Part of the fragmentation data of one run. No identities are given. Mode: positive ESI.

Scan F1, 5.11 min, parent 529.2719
312.126;100
230.155;37
248.165;17
313.131;16
447.303;13
231.158;9
218.156;5
448.297;4
314.124;4

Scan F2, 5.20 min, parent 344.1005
137.059;100
163.075;20
230.152;12
138.064;11
145.064;10
131.050;10
135.081;10
133.065;9
175.080;6
151.070;6
122.036;6
189.096;5
215.134;5

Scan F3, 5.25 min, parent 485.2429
239.092;100
254.115;62
240.095;14
255.118;7
211.060;5

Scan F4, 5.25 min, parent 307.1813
263.118;100
293.165;53
264.124;37
307.178;31
292.158;28
278.141;15
294.171;12
171.105;12
201.115;10
265.131;7
279.148;7
216.136;5
157.089;4
149.091;3
185.103;3
108.043;3

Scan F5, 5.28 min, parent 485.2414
239.092;100
254.116;69
240.094;12
248.109;9
255.113;8
254.075;5
211.060;5

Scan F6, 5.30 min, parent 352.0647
248.110;100
220.079;76
178.124;27
249.114;18
255.067;18
233.087;14
250.106;9
215.130;9
191.074;6
221.081;6
134.093;5
256.076;5

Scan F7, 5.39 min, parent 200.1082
174.091;100
145.087;26
173.083;11
159.069;10
146.096;9
172.078;7
175.094;3
130.065;3

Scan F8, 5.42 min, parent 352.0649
248.111;100
220.079;40
249.114;12
221.082;11
233.085;10
255.067;9
323.131;8
218.154;7
187.097;6
308.113;6
222.073;4
205.055;4
215.132;4

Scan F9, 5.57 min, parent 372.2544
360.183;100
239.118;50
331.145;38
199.149;31
184.124;27
217.160;24
178.123;20
361.187;17
138.088;14
133.101;9
346.168;9
332.149;8
345.161;7
175.150;6
359.172;6
303.148;6

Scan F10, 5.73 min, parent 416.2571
416.258;100
228.138;14
226.122;12
185.083;11
213.115;7
227.126;6
198.092;5
400.231;5
361.191;4
387.213;4
388.225;4
386.215;4
200.106;4
359.217;4
345.160;3
214.121;3
401.226;3
240.136;3
218.157;2
250.125;2
374.204;2
353.211;2

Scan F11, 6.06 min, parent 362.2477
362.248;100
319.194;12
320.201;6
225.165;4
169.102;3
334.214;2
321.206;2
290.154;2
318.185;2
226.167;1
183.115;1
291.163;1
333.211;1
292.171;1
304.168;1
346.216;1
149.021;1
349.218;1
197.131;1
334.182;1

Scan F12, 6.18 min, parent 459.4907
246.150;100
230.247;75
216.140;17
188.108;12
231.251;10
247.142;7
447.270;7
178.125;5
201.114;4
228.134;4
389.225;4
212.236;4
401.212;3

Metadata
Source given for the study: food metagenome
Instrument: maXis
Run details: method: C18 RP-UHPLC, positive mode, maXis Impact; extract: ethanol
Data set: GFOP - Food - Plate8 normalLQ
Tags: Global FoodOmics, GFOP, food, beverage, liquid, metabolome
